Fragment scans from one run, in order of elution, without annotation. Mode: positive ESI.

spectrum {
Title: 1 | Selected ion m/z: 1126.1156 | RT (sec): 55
       mz   rel_int
-------------------
 188.0724        47
 189.0785        10
 205.0977       100
 206.0976         8
 922.0074        32
 923.0370         5
}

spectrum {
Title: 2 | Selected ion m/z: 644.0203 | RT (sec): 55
       mz   rel_int
-------------------
 157.1338        76
 188.0692        47
 205.1063       100
 227.0874        65
 229.0847        75
 261.0541        51
 287.9898        95
 296.0911        75
 329.8908        79
 358.9869        62
 385.0579        65
 442.1419        58
 443.1286        66
 464.0958        52
 464.1272        62
 569.0466        99
 581.2106        90
 607.2502        58
}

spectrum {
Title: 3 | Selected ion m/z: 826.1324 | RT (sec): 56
       mz   rel_int
-------------------
 188.0709        30
 205.0966        30
 455.9890         4
 540.0017         6
 622.0270       100
 623.0355        20
}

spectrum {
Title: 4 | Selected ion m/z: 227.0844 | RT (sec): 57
       mz   rel_int
-------------------
  91.0560        63
 141.0305        29
 145.9527        32
 191.2000        31
 208.9280        95
 209.1538       100
 210.0443        70
 220.9811        62
}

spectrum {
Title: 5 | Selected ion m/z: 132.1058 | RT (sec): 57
       mz   rel_int
-------------------
  75.0281        16
  86.0980        96
 113.9659        29
 132.1037       100
}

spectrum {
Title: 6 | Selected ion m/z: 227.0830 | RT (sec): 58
       mz   rel_int
-------------------
  96.0044        87
 185.9742        94
 205.0401       100
 209.1487        39
 210.0529        76
}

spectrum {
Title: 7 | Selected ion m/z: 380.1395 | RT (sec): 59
       mz   rel_int
-------------------
  94.0679        25
 100.0733        25
 109.0987        22
 132.0138        27
 175.0354        29
 176.0942        45
 178.1043        31
 217.9937        22
 221.1297        24
 230.0485        33
 246.1165        25
 249.0642        25
 263.1466       100
 275.1138        22
 318.1689        23
 343.1627        56
 359.1258        33
 374.1741        26
}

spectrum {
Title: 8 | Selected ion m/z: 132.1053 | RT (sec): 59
       mz   rel_int
-------------------
  86.0996        19
 132.1040       100
}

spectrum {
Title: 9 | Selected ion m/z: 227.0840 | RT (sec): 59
       mz   rel_int
-------------------
  87.0448         3
  96.0131        10
 181.9920         2
 186.9545         7
 191.1432        10
 205.0171         9
 225.1235        13
 227.0815       100
}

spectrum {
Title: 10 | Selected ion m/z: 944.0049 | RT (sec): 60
       mz   rel_int
-------------------
 227.0786        43
 249.0628       100
 318.2253        37
 419.9862        47
 431.1707        30
 489.0880        46
 494.0773        33
 569.9666        41
 622.0441        29
 633.6358        30
 685.9838        31
 700.9827        29
 702.1771        38
 738.0671        40
 758.1484        33
 766.0922        33
 798.6924        30
 906.1856        33
}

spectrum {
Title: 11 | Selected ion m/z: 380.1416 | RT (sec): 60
       mz   rel_int
-------------------
  86.0652        19
 158.0854        15
 176.0924       100
 186.0960        16
 187.0906        18
 190.0486        19
 190.8737        20
 205.0981        14
 249.0588        42
 249.1265        14
 263.1441        59
 274.1358        27
 293.0439        14
 302.1172        16
 303.1506        14
 343.1569        26
 356.1399        23
 359.1364        14
}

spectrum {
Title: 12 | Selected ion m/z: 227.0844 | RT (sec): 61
       mz   rel_int
-------------------
  96.0048        10
 113.9661        11
 151.0802         7
 182.0539         3
 185.0300         5
 227.0836       100
}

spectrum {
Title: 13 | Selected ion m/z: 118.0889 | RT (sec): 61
       mz   rel_int
-------------------
  80.9473        19
 118.0871       100
}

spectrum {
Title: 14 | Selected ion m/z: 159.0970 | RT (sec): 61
       mz   rel_int
-------------------
  83.0893        10
 103.0529        13
 132.0842        15
 159.0938       100
}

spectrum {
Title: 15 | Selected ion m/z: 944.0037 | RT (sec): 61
       mz   rel_int
-------------------
 227.0743        59
 249.0626        62
 271.0457        78
 295.1595        63
 325.1156        59
 402.9446        80
 431.1789        48
 518.0757        69
 532.9987        97
 555.9440        59
 557.9303        57
 596.9819        58
 654.2087        73
 708.1919        64
 709.1870        69
 778.0562       100
 881.5364        55
 886.5482        55
}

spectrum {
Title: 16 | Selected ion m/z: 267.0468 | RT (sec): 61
       mz   rel_int
-------------------
  86.9560        34
 109.9957        20
 113.9666        30
 116.9648        40
 139.0779        14
 149.0957        30
 153.1304        26
 160.9844        25
 172.0077        38
 188.0734        21
 200.9674        18
 207.1314        21
 219.0573        42
 224.9807         5
 244.0271       100
 246.0334        30
 247.1142        24
}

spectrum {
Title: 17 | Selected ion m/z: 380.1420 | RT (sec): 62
       mz   rel_int
-------------------
  88.0223        14
 111.0663        13
 120.0116        18
 158.0817        21
 176.0928       100
 177.0960        22
 186.0899        19
 190.0559        29
 195.0986        13
 212.1431        15
 230.0527        29
 246.1133        28
 249.0690        22
 263.1467        31
 264.1414        14
 275.1414        12
 343.1410        37
 359.1347        18
}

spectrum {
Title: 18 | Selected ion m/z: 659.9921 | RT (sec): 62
       mz   rel_int
-------------------
 188.0740        42
 227.0805        20
 249.0603        71
 263.1290        35
 385.9435         6
 462.0862        28
 469.3820        10
 540.0299        20
 577.0378        11
 597.1446        25
 659.9847       100
}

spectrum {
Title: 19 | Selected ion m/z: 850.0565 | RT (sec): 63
       mz   rel_int
-------------------
 175.9977         8
 225.1179         8
 227.0775        37
 228.0825         9
 246.9983        11
 249.0634        12
 388.9920         8
 401.9430         8
 453.9632         8
 519.0801         9
 563.9516        10
 583.9766        13
 591.9207         8
 646.6931         8
 675.9819        17
 748.8527         7
 808.0037       100
 809.0167        15
}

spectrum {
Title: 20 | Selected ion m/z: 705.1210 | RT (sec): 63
       mz   rel_int
-------------------
  84.0833       100
 105.9645         6
 227.0800        18
 249.0572        12
 296.9847         9
 335.9452        10
 373.1295        13
 447.1364        10
 499.0872        14
 502.0264        11
 502.0841        11
 509.8328        10
 537.0244         9
 573.9680        13
 644.0178        11
 664.0920         8
}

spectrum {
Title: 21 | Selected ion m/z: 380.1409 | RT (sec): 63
       mz   rel_int
-------------------
 110.0610        24
 111.0662        12
 132.0198        15
 158.0796        14
 164.0731        12
 176.0908        46
 189.0722        14
 230.0557        12
 250.0726        11
 257.1295        12
 263.1454        54
 291.1451        13
 343.1537        27
 343.3847        11
 343.6531        24
 344.1497        12
 359.1236        12
 380.1353       100
}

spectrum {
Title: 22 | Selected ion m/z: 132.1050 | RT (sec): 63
       mz   rel_int
-------------------
  86.0970        35
  87.0995        14
 113.9664        24
 132.1027       100
}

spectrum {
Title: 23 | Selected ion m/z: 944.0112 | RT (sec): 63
       mz   rel_int
-------------------
 227.0846        85
 249.0635       100
 312.0892        50
 321.2370        63
 332.9590        74
 367.1409        90
 406.8882        50
 431.1918        50
 506.9864        73
 536.0530        71
 581.8409        44
 644.0080        61
 704.2226        49
 711.1618        41
 721.6546        49
 742.0996        44
 769.6277        41
 793.0588        60
}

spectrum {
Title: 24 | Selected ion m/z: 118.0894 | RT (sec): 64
       mz   rel_int
-------------------
 117.0560        39
 118.0626        38
 118.0887       100
}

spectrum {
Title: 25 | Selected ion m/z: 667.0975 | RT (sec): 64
       mz   rel_int
-------------------
 169.0612        10
 188.0658        10
 225.9392         9
 227.0789         8
 232.9200        10
 287.0073        14
 317.0654         9
 351.9622        12
 354.9572        11
 378.9630        11
 386.1335         8
 418.1037        11
 448.7844         8
 461.1728        11
 475.9834        10
 622.0307       100
 623.0341        26
 624.0551        10
}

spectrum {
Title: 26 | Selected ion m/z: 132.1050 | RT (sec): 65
       mz   rel_int
-------------------
  86.0970        34
 113.9647         8
 117.0565         5
 132.1031       100
}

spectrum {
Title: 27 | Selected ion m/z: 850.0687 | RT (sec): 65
       mz   rel_int
-------------------
 195.0661        12
 206.1026        14
 227.0775        20
 288.0049         9
 436.9332         9
 469.0966        10
 469.9597         8
 507.8416        12
 531.0363         9
 541.9706         9
 543.9630        11
 563.9658         9
 573.9689         8
 666.1915         9
 692.1769        11
 807.8101        10
 807.9942       100
 808.9919        11
}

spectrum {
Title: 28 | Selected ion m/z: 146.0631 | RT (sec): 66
       mz   rel_int
-------------------
 117.0601         7
 118.0652        17
 119.0686         7
 129.0555        13
 130.0516        14
 130.0927        10
 146.0621       100
}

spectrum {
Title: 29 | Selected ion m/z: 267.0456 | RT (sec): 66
       mz   rel_int
-------------------
 113.9663        23
 130.9583        17
 131.9728        15
 151.9843        10
 172.0164        19
 226.0185        20
 233.2287        18
 243.0482         5
 244.0286       100
 245.0289        27
 246.0125        14
 249.1437        17
 255.0530        12
 255.1101        15
}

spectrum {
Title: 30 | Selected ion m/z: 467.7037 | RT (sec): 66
       mz   rel_int
-------------------
 122.0649        10
 144.0649        11
 175.0350        12
 176.0942        38
 186.0871        10
 204.0996        13
 205.1025        15
 228.0997         9
 246.1250        22
 263.1494        33
 286.1427        11
 320.1307        12
 357.0930         8
 379.6766         9
 457.6892         8
 458.6887       100
 459.1930        27
 459.6912         8
}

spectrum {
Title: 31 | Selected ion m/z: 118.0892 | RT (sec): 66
       mz   rel_int
-------------------
 117.1916         4
 118.0646        34
 118.0875       100
 118.1054        17
}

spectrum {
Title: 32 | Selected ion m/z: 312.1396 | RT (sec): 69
       mz   rel_int
-------------------
  99.0451         9
 101.0238         5
 114.0369        16
 116.0737         8
 140.0693         5
 160.0441       100
 161.0455         9
 162.0403         6
 176.0926        56
 177.0998         7
 180.0876         4
 186.0849         7
 204.0989         7
 217.0657         6
 246.1208        14
 259.1200         4
 263.1472        19
 299.1247        12
}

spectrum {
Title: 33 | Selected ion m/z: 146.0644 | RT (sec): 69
       mz   rel_int
-------------------
  99.0417         9
  99.0820        14
 118.0652        21
 130.0571        19
 142.9337         9
 146.0615       100
}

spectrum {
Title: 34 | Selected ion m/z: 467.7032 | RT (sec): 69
       mz   rel_int
-------------------
  86.0624        23
 158.0848        12
 176.0960        32
 186.0945        24
 204.0970        21
 218.1059        16
 221.1281        26
 246.1195        14
 263.1407        58
 288.1218        21
 320.1375        60
 321.1245        12
 365.1625        19
 379.1729        26
 438.2155        40
 458.6955       100
 459.1920        70
 459.6987        23
}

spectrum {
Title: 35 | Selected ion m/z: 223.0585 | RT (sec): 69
       mz   rel_int
-------------------
 137.0815        15
 185.0844        26
 186.0876       100
 187.0874        32
 188.0006        11
 201.9386        26
 221.1207        17
}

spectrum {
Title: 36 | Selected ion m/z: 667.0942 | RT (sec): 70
       mz   rel_int
-------------------
 188.0713         9
 227.0831        11
 263.1485        12
 288.9330         9
 289.9443         7
 291.9471         9
 309.9792         8
 405.9549        10
 413.9778         9
 415.9635         6
 456.9867         6
 463.1054        23
 464.1240         8
 571.2188         8
 582.2723         9
 604.9860         6
 622.0280       100
 623.0233        11
}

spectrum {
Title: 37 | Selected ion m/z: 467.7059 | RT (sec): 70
       mz   rel_int
-------------------
 114.0397        10
 158.0729        10
 176.0938        43
 186.0900        31
 203.1138        13
 246.1182        16
 247.1275         9
 263.1476        60
 264.1486        10
 320.1217        10
 379.1721        14
 379.6692        19
 407.1874        19
 421.1785        12
 438.2116        18
 458.6908       100
 459.1931        94
 459.7009        15
}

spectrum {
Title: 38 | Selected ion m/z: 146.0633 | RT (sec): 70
       mz   rel_int
-------------------
 100.0412         8
 118.0657        42
 128.9533         5
 130.0504         7
 130.0845         8
 146.0609       100
}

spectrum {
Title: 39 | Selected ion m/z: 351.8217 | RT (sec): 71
       mz   rel_int
-------------------
  86.0620        59
 114.0300        26
 127.0415        38
 140.0777        26
 145.0824        19
 160.0491        44
 166.0626        31
 176.0925        27
 188.0699        18
 205.0915        22
 219.0688        17
 222.1342        21
 263.1599        40
 264.0926        37
 282.1107       100
 333.0986        23
 335.0060        29
 350.1808        18
}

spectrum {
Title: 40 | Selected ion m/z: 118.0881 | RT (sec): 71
       mz   rel_int
-------------------
 118.0658       100
 118.0903        40
 118.1209        26
 118.1502         3
}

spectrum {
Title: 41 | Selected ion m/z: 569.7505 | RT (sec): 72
       mz   rel_int
-------------------
 176.0904        47
 188.0744        10
 206.1005        10
 221.1313        11
 227.0840        10
 230.0951        13
 247.1240        12
 263.1522        37
 299.1214        16
 320.1414         9
 407.1893        13
 458.6895       100
 459.1881        64
 459.6848        42
 460.2173        14
 467.6944        30
 469.1228        13
 555.2461        12
}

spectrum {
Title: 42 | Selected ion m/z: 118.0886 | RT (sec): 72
       mz   rel_int
-------------------
 117.0313        10
 117.0563        35
 118.0697       100
 118.0882        95
}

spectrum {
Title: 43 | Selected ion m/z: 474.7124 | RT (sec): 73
       mz   rel_int
-------------------
 176.0953        62
 188.0691        50
 190.1071        25
 203.1136        47
 217.0922        21
 246.1071        27
 263.1433        32
 264.1492        71
 295.1592        25
 320.1347        23
 321.1312        32
 385.6721        29
 390.1632        38
 438.2325        23
 458.6938       100
 459.1964        66
 459.6917        44
 465.7168        26
}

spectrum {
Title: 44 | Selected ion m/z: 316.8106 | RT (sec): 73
       mz   rel_int
-------------------
  98.0610        12
  99.0441         8
 111.0640         8
 114.0405        25
 127.0368         7
 146.0701         7
 158.0836         7
 159.0643         8
 160.0435       100
 172.1014         8
 176.0918        69
 189.1319        10
 191.1116         8
 204.0996         7
 263.0899         8
 272.0942         9
 299.1331         7
 316.8072        13
}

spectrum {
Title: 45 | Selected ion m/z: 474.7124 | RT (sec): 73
       mz   rel_int
-------------------
 140.0672        18
 158.0828        23
 159.1048        24
 176.0965        48
 188.0738        15
 198.0879        17
 201.0948        16
 205.0961        50
 228.1118        16
 261.0577        15
 263.1508        52
 272.0948        24
 352.1737        15
 371.1670        26
 424.1921        16
 458.6961       100
 459.1941        65
 460.2296        24
}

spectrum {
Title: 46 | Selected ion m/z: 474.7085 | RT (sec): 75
       mz   rel_int
-------------------
 170.0825        22
 176.0876        23
 186.0929        49
 203.1159        30
 204.0991        29
 218.1070        25
 228.1074        43
 245.1411        22
 246.1194        71
 285.1167        22
 303.1241        24
 330.1263        27
 345.0874        33
 379.1711        27
 413.2588        27
 440.2497        25
 458.6916       100
 459.1830        50
}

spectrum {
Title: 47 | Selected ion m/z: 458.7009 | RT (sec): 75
       mz   rel_int
-------------------
 137.0754        31
 176.0950       100
 229.1066        37
 231.8638        20
 243.9563        44
 246.1180        55
 304.1333        23
 306.1071        40
 307.1239        46
 311.0491        59
 338.6537        43
 412.2100        34
 438.2083        26
 451.6927        40
 454.7729        27
}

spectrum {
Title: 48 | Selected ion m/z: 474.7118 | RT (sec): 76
       mz   rel_int
-------------------
 155.0742        21
 158.0769        19
 176.0852        22
 177.0943        20
 197.9751        18
 229.1302        26
 245.1318        19
 258.0585        18
 260.8710        18
 263.1437        23
 264.1419        18
 344.2128        19
 369.0758        21
 379.1776        20
 379.6573        24
 458.6967       100
 459.1873        87
 459.6921        35
}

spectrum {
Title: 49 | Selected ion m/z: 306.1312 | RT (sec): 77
       mz   rel_int
-------------------
  99.0660        26
 110.0593        24
 143.0696        10
 145.0549        22
 158.0837        19
 158.8611         8
 160.0446       100
 165.0466        19
 176.0937        72
 206.0978        11
 245.1291        13
 258.1030         4
 263.1443        30
 265.1330        15
 280.2829         5
}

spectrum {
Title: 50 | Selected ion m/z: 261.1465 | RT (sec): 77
       mz   rel_int
-------------------
  78.0060        19
  83.0910        78
 130.0490       100
 131.0238        38
 132.1020        65
 144.0761        81
 168.9156        27
 173.0380        58
 173.1182        90
 209.0202        78
 238.9662        67
 244.0243        85
 244.1092        74
}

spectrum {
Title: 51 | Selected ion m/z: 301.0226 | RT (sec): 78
       mz   rel_int
-------------------
 144.1077        24
 155.9835        20
 158.1169        28
 176.0926        43
 185.0882        17
 186.1013        24
 186.1216         7
 204.0690        36
 204.1059        36
 221.0625       100
 223.0659        18
 263.1542        16
 264.1418        23
 274.1398        18
 283.1506        13
}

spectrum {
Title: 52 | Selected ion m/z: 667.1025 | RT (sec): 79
       mz   rel_int
-------------------
 187.0594         7
 269.9369         8
 289.9289         6
 309.9987         8
 332.9628         8
 373.9769         7
 415.9725         9
 472.9517         8
 475.9907         8
 540.0159        11
 597.2751        10
 604.9927         7
 605.2382         7
 621.0586         9
 622.0289       100
 622.1618         8
 622.5269         6
 623.0190        17
}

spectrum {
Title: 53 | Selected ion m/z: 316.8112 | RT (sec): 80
       mz   rel_int
-------------------
  85.0279        19
 126.0564        20
 139.0854        25
 158.0853        18
 160.0473        77
 168.0607        21
 176.0921       100
 176.1139        29
 186.0832        36
 204.1084        20
 205.0951        29
 211.9534        19
 229.1015        20
 230.0913        20
 246.1214        33
 263.1485        44
 264.1428        17
 315.0963        16
}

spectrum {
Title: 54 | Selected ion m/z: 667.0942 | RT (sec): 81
       mz   rel_int
-------------------
 176.0916         6
 181.0770         9
 199.9986         9
 228.9147        16
 243.0646         7
 245.9491        10
 246.0444         9
 265.9423         8
 270.9938        10
 289.9334         6
 316.0312         7
 371.0296         7
 476.0009         6
 503.1384        11
 540.0153        10
 589.1672         9
 622.0289       100
 623.0285        28
}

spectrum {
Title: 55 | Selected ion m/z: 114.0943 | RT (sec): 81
       mz   rel_int
-------------------
 114.0584        24
 114.0950       100
}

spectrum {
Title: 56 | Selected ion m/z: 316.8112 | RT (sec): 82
       mz   rel_int
-------------------
  85.0286         8
  86.0619        19
 110.0611         9
 114.0365        18
 114.0719         8
 140.0749         7
 160.0427        46
 161.0483        19
 176.0934       100
 186.0887        18
 204.0997        25
 221.1237        14
 228.1050        11
 229.0934        10
 246.1250        33
 247.1286        11
 263.1440        29
 315.1600         8
}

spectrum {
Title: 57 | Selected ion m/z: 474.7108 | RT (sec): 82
       mz   rel_int
-------------------
 158.0827         5
 160.0442        13
 176.0920        37
 177.0939         5
 186.0890         5
 199.0843         8
 221.1294         8
 245.1433        11
 246.1190        10
 263.1481        35
 352.1602        13
 379.1703         8
 404.1797         6
 407.1855        10
 438.1949         7
 458.6880       100
 459.1871        27
 459.6931        18
}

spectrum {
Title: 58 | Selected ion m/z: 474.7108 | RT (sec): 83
       mz   rel_int
-------------------
  98.0629        10
 102.0603        10
 126.0531        12
 140.0723        15
 168.0743        14
 176.0912        68
 186.0909        22
 245.1338        14
 246.1214        23
 263.1474        43
 302.1142        12
 379.1747        18
 379.6750        19
 421.1816        11
 438.2116        24
 458.6906       100
 459.1928        87
 459.6941        24
}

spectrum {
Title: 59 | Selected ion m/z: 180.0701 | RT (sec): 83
       mz   rel_int
-------------------
 105.0342       100
 117.9762        11
 121.1064        11
 152.0630        11
 163.9357         9
 180.0739        25
}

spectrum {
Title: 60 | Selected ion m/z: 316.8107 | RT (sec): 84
       mz   rel_int
-------------------
  86.0609         5
  99.0447        17
 114.0387        12
 158.0832        10
 160.0434       100
 161.0438         8
 176.0924        55
 177.0961         8
 178.1008         5
 186.0839         6
 217.0599        10
 221.1206         5
 229.0882         4
 245.1401         4
 246.1208         8
 263.1452         7
 299.1333         6
 308.1419         5
}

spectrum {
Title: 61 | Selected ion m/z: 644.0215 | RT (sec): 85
       mz   rel_int
-------------------
 244.1126        18
 303.9531        14
 331.0200        10
 448.8313        11
 464.1191        12
 468.8738        15
 487.0034         6
 519.0399        14
 525.3329        17
 595.6144         4
 608.8825        15
 644.0146       100
}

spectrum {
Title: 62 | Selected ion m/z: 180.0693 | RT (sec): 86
       mz   rel_int
-------------------
  99.0437        14
 105.0350       100
 106.0364         7
}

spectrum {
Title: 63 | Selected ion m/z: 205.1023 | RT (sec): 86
       mz   rel_int
-------------------
 146.0630        11
 147.0661        13
 153.0892         9
 159.0887        11
 159.9665        13
 163.9651         8
 169.0262        20
 169.0860        13
 171.0639        12
 185.9588         5
 186.0761         8
 186.9471        14
 188.0695       100
 189.0724        12
}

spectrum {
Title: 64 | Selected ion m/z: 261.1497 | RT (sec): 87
       mz   rel_int
-------------------
 127.1093        19
 132.1084       100
 146.9585        20
 169.0872        16
 198.1165        42
 205.1030        13
 213.9564        20
 226.1543        30
 244.1143        28
 244.7744         7
 256.0007        13
}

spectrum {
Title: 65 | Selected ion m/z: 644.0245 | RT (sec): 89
       mz   rel_int
-------------------
 195.0309        18
 350.1334        67
 352.1505        54
 357.9873        49
 407.1878        36
 417.0660       100
 467.9011        52
 470.6857        63
 506.5715        17
 518.7369        34
 523.8732        38
 539.9529        47
 582.0075        84
 599.8948        61
 618.7939        55
}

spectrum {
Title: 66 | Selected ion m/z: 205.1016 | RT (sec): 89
       mz   rel_int
-------------------
  99.0432        11
 107.9487        18
 117.0782        10
 123.0099        15
 132.0802        15
 136.0569         9
 146.0650        17
 169.0884        24
 171.9658        12
 181.9518        18
 184.1282         8
 188.0717       100
 188.8368         4
}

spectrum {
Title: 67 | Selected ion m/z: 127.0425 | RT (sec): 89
       mz   rel_int
-------------------
 109.0307        10
 127.0407       100
}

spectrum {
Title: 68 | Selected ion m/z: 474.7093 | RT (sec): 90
       mz   rel_int
-------------------
  98.0659        19
 110.0615        12
 176.0918        82
 178.0898        15
 186.0909        17
 245.1324        25
 246.1193        46
 263.1459        52
 320.1290        27
 352.1581        44
 379.6750        12
 395.1727        17
 395.6782        16
 438.2013        34
 439.2100        19
 458.6895       100
 459.1907        60
 459.6969        15
}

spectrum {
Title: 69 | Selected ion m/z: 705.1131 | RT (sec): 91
       mz   rel_int
-------------------
  84.0811       100
 164.9146        13
 198.0477        15
 325.2617        12
 354.9243        11
 405.9363        11
 467.2375        14
 485.9449         9
 486.9846         9
 495.0841         7
 521.8584        12
 523.2248         8
 579.9615         9
 620.8160        15
 635.7346        13
 643.9974        17
 653.0447        12
 663.9958         7
}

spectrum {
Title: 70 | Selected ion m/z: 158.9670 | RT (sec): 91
       mz   rel_int
-------------------
  85.0664        79
  90.9501       100
 113.9640        24
 131.9811        89
 141.0892        83
 141.9572        78
}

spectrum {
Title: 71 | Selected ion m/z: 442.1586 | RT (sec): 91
       mz   rel_int
-------------------
 145.1909         4
 176.0566        24
 200.8971        17
 239.0892         7
 284.8564         9
 295.0948       100
 295.8455         5
 313.1075        23
 321.0136         9
 405.1898         6
 423.0290         6
 424.0969         8
 440.3220        11
}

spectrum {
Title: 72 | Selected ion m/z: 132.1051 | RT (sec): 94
       mz   rel_int
-------------------
  86.0984        46
 113.9651        20
 132.1044       100
}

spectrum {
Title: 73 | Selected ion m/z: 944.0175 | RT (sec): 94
       mz   rel_int
-------------------
 306.8562        13
 442.8548        18
 519.9968        19
 542.7837        11
 554.8220         4
 623.0180        13
 667.7692        17
 678.6258        13
 716.0057        22
 730.5813        12
 742.6427         7
 944.0038       100
}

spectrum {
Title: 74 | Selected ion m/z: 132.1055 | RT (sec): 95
       mz   rel_int
-------------------
  86.0983       100
  87.0979        12
 109.0118         4
 132.1040        89
}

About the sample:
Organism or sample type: Homo sapiens
Instrument: maXis
Preparation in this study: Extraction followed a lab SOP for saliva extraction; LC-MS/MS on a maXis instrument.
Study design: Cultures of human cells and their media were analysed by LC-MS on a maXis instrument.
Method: maXis
Material: cell culture
Dataset: Human cell cultures
